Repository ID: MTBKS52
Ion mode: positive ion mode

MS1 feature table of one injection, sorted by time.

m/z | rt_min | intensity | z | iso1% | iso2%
130.063 | 3.18 | 1.0e1 | - | - | -
171.999 | 3.18 | 9.1e0 | - | - | -
112.958 | 3.19 | 9.9e0 | - | - | -
139.017 | 3.19 | 7.8e0 | - | - | -
307.174 | 3.21 | 3.5e1 | - | - | -
593.186 | 3.21 | 1.2e1 | - | - | -
165.053 | 3.21 | 7.1e0 | - | - | -
111.989 | 3.22 | 1.4e1 | - | - | -
186.955 | 3.23 | 2.2e1 | - | - | -
186.964 | 3.24 | 3.3e1 | - | - | -
111.021 | 3.24 | 2.8e1 | - | - | -
158.096 | 3.24 | 6.1e0 | - | - | -
159.967 | 3.25 | 1.0e1 | - | - | -
156.971 | 3.26 | 1.4e1 | - | - | -
115.967 | 3.26 | 1.0e1 | - | - | -
447.268 | 3.26 | 3.0e0 | - | - | -
145.935 | 3.27 | 1.8e1 | - | - | -
154.995 | 3.27 | 1.0e1 | - | - | -
221.071 | 3.28 | 3.0e0 | - | - | -
114.974 | 3.30 | 1.6e1 | - | - | -
110.021 | 3.30 | 8.1e0 | - | - | -
102.092 | 3.30 | 7.1e0 | - | - | -
223.065 | 3.32 | 2.1e0 | - | - | -
102.009 | 3.33 | 5.1e0 | - | - | -
191.150 | 3.35 | 6.1e0 | - | - | -
130.011 | 3.36 | 9.3e0 | - | - | -
488.284 | 3.36 | 3.0e0 | - | - | -
158.001 | 3.37 | 1.3e1 | - | - | -
102.014 | 3.37 | 5.1e0 | - | - | -
112.964 | 3.39 | 6.1e0 | - | - | -
145.940 | 3.40 | 1.5e1 | - | - | -
111.518 | 3.40 | 4.1e0 | - | - | -
117.961 | 3.41 | 3.1e0 | - | - | -
208.944 | 3.42 | 7.1e0 | - | - | -
186.963 | 3.43 | 3.1e1 | - | - | -
163.044 | 3.44 | 3.0e0 | - | - | -
149.955 | 3.45 | 4.1e0 | - | - | -
141.965 | 3.46 | 3.6e1 | - | - | -
114.972 | 3.46 | 1.6e1 | - | - | -
110.018 | 3.46 | 1.2e1 | - | - | -
